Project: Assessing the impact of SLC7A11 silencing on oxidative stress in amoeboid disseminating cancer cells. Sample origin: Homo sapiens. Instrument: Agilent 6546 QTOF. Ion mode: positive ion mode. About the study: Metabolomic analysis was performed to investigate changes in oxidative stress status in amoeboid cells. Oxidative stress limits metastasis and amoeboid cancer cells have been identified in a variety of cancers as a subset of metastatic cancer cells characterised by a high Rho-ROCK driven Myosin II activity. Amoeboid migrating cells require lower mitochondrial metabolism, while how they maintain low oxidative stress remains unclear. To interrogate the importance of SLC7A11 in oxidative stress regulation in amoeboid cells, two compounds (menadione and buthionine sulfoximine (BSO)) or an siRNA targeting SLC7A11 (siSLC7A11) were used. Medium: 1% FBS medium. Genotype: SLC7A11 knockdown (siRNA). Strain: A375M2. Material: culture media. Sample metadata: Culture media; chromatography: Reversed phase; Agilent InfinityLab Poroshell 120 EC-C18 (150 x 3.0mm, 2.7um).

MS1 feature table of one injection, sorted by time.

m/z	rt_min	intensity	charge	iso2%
1328.382	8.06	6.8e3	-	-
436.464	8.06	6.6e3	-	-
1366.425	8.06	6.6e3	-	-
811.242	8.06	6.4e3	-	-
433.135	8.08	3.2e4	1	-
438.180	8.08	2.2e4	-	-
1306.902	8.08	2.0e4	-	-
436.386	8.08	1.4e4	-	-
230.046	8.08	1.3e4	-	-
239.083	8.08	1.1e4	-	-
142.031	8.08	9.0e3	-	-
682.203	8.08	8.9e3	-	-
202.080	8.13	8.6e3	1	-
158.034	8.14	2.5e4	1	-
184.041	8.14	2.2e4	-	-
875.271	8.14	1.2e4	-	-
1307.902	8.14	1.2e4	-	-
1526.464	8.14	6.8e3	-	-
302.193	8.14	6.2e3	-	-
214.072	8.14	6.2e3	-	-
277.116	8.16	3.4e4	1	-
259.105	8.16	2.5e4	1	-
1305.407	8.26	6.3e3	-	-
1523.967	8.28	2.5e4	2	-
212.045	8.28	1.4e4	-	-
304.093	8.28	7.7e3	-	-
375.112	8.28	6.7e3	-	-
872.332	8.29	1.0e4	-	-
870.269	8.31	4.2e4	-	-
260.089	8.31	1.3e4	1	-
268.080	8.31	1.2e4	-	-
131.037	8.31	1.1e4	-	-
1305.395	8.31	7.1e3	-	-
289.087	8.33	4.9e4	-	-
874.272	8.33	3.7e4	-	-
202.051	8.33	2.2e4	-	-
160.041	8.33	1.5e4	-	-
203.072	8.33	1.2e4	-	-
289.069	8.33	1.1e4	-	-
261.073	8.33	7.0e3	-	-
148.063	8.33	6.9e3	-	-
186.056	8.34	3.3e4	1	10
909.217	8.34	2.8e4	1	21
1047.231	8.34	1.9e4	1	18
187.052	8.34	1.9e4	1	-
418.371	8.34	1.8e4	1	-
1288.392	8.34	1.8e4	1	33
266.093	8.34	1.5e4	-	-
1000.311	8.34	1.3e4	1	-
129.065	8.34	1.2e4	-	-
1344.347	8.34	1.1e4	1	-
418.447	8.34	1.1e4	2	-
418.471	8.34	9.5e3	3	-
1328.372	8.34	9.1e3	1	43
1482.363	8.34	8.5e3	1	42
418.519	8.34	7.5e3	3	-
1328.393	8.34	7.0e3	1	55
133.052	8.34	6.4e3	-	-
372.123	8.36	4.8e4	-	-
259.094	8.36	3.4e4	1	-
135.054	8.36	3.0e4	-	-
420.236	8.36	2.6e4	-	-
185.036	8.36	2.5e4	1	-
853.259	8.36	2.5e4	1	17
293.081	8.36	1.5e4	-	-
418.396	8.36	1.2e4	2	-
1085.178	8.36	1.1e4	1	-
418.570	8.36	6.4e3	3	-
418.697	8.36	6.2e3	-	-
418.995	8.36	6.2e3	-	-
327.152	8.38	4.3e4	1	-
615.166	8.38	3.6e4	1	15
875.239	8.38	1.7e4	1	24
835.250	8.38	1.4e4	1	-
418.422	8.38	1.0e4	-	-
139.031	8.38	9.8e3	-	-
636.060	8.38	9.0e3	-	-
141.047	8.38	8.9e3	-	-
291.131	8.38	8.7e3	-	-
1029.222	8.38	8.5e3	1	-
457.118	8.38	7.7e3	-	-
309.141	8.38	7.5e3	-	-
215.046	8.38	7.4e3	-	-
715.143	8.39	4.1e4	1	21
650.048	8.39	4.1e4	1	10
261.129	8.39	3.6e4	1	-
456.076	8.39	1.5e4	-	-
587.161	8.39	1.4e4	1	-
281.096	8.39	1.1e4	-	-
891.206	8.39	1.1e4	-	-
100.111	8.39	8.1e3	-	-
418.416	8.39	7.7e3	3	-
1067.169	8.39	7.1e3	-	-
737.125	8.39	6.9e3	-	-
418.493	8.39	6.6e3	3	-
547.169	8.39	6.5e3	-	-
1051.201	8.39	6.4e3	-	-
897.220	8.39	6.3e3	-	-
418.114	8.41	1.8e4	-	-
632.037	8.41	1.6e4	-	-
462.091	8.41	9.1e3	-	-
281.076	8.41	8.2e3	-	-
259.106	8.41	6.4e3	-	-
136.060	8.41	6.3e3	-	-
103.053	8.43	2.1e4	-	-
275.158	8.43	1.7e4	-	-
188.090	8.43	1.6e4	-	-
169.132	8.43	1.4e4	-	-
197.988	8.43	1.4e4	-	-
142.085	8.43	1.3e4	-	-
215.137	8.43	1.2e4	-	-
358.198	8.43	1.1e4	-	-
156.101	8.43	7.4e3	-	-
197.088	8.43	7.0e3	-	-
379.194	8.44	1.5e4	-	-
277.113	8.46	4.1e4	1	-
883.278	8.46	4.0e4	1	15
480.095	8.46	3.0e4	1	11
877.274	8.46	2.6e4	1	19
177.062	8.46	2.5e4	-	-
628.021	8.46	2.3e4	3	-
397.205	8.46	2.0e4	1	-
195.111	8.46	1.8e4	-	-
635.347	8.46	1.5e4	3	-
140.001	8.46	1.3e4	-	-
125.539	8.46	1.2e4	-	-
899.253	8.46	1.1e4	1	-
915.224	8.46	1.1e4	1	-
155.080	8.46	9.9e3	-	-
921.226	8.46	9.2e3	1	-
235.117	8.46	9.0e3	-	-
178.070	8.46	9.0e3	-	-
108.054	8.46	7.5e3	-	-
112.111	8.46	7.0e3	-	-
267.094	8.46	6.6e3	-	-
294.105	8.46	6.2e3	-	-
656.053	8.48	2.9e4	1	11
106.039	8.48	2.1e4	-	-
579.196	8.48	1.7e4	1	-
905.259	8.48	1.6e4	1	-
293.108	8.48	1.6e4	-	-
269.110	8.48	1.1e4	-	-
672.026	8.48	9.7e3	-	-
1097.186	8.48	9.6e3	1	-
119.035	8.48	9.3e3	-	-
832.015	8.48	9.3e3	-	-
132.042	8.48	8.5e3	-	-
317.073	8.48	7.6e3	-	-
363.113	8.48	7.1e3	-	-
105.044	8.48	7.0e3	-	-
496.163	8.48	6.8e3	-	-
107.047	8.48	6.7e3	-	-
188.071	8.48	6.5e3	-	-
662.064	8.48	6.5e3	-	-
678.035	8.48	6.3e3	-	-
306.188	8.49	1.5e4	-	-
148.050	8.49	1.2e4	-	-
290.100	8.49	9.3e3	-	-
486.106	8.49	9.3e3	-	-
302.889	8.49	7.8e3	-	-
349.137	8.49	6.8e3	-	-
687.993	8.49	6.6e3	-	-
173.079	8.51	2.9e4	1	-
116.940	8.51	2.2e4	-	-
293.042	8.51	1.8e4	-	-
469.004	8.51	1.3e4	-	-
144.100	8.51	1.3e4	-	-
480.164	8.51	8.6e3	-	-
476.202	8.51	8.5e3	-	-
200.927	8.51	7.9e3	-	-
236.898	8.53	2.2e4	-	-
428.826	8.53	1.4e4	-	-
211.152	8.53	1.4e4	-	-
323.132	8.53	1.3e4	-	-
180.928	8.53	1.1e4	-	-
345.114	8.53	1.1e4	-	-
374.139	8.53	9.5e3	-	-
138.090	8.53	8.1e3	-	-
140.949	8.53	8.0e3	-	-
121.990	8.53	7.7e3	-	-
299.059	8.53	7.0e3	-	-
304.173	8.53	6.4e3	-	-
158.959	8.54	4.1e4	-	-
102.925	8.54	2.0e4	-	-
419.112	8.54	1.5e4	-	-
249.155	8.54	1.5e4	-	-
198.939	8.54	1.4e4	-	-
218.938	8.54	1.2e4	-	-
298.868	8.54	9.6e3	-	-
412.853	8.54	7.2e3	-	-
469.149	8.56	4.9e4	1	9
116.069	8.56	1.9e4	-	-
329.079	8.56	1.6e4	-	-
130.064	8.56	1.0e4	-	-
300.164	8.56	9.0e3	-	-
491.131	8.58	4.6e4	1	7
212.072	8.58	4.1e4	1	12
275.105	8.58	2.1e4	-	-
361.134	8.58	1.9e4	-	-
417.170	8.58	1.7e4	-	-
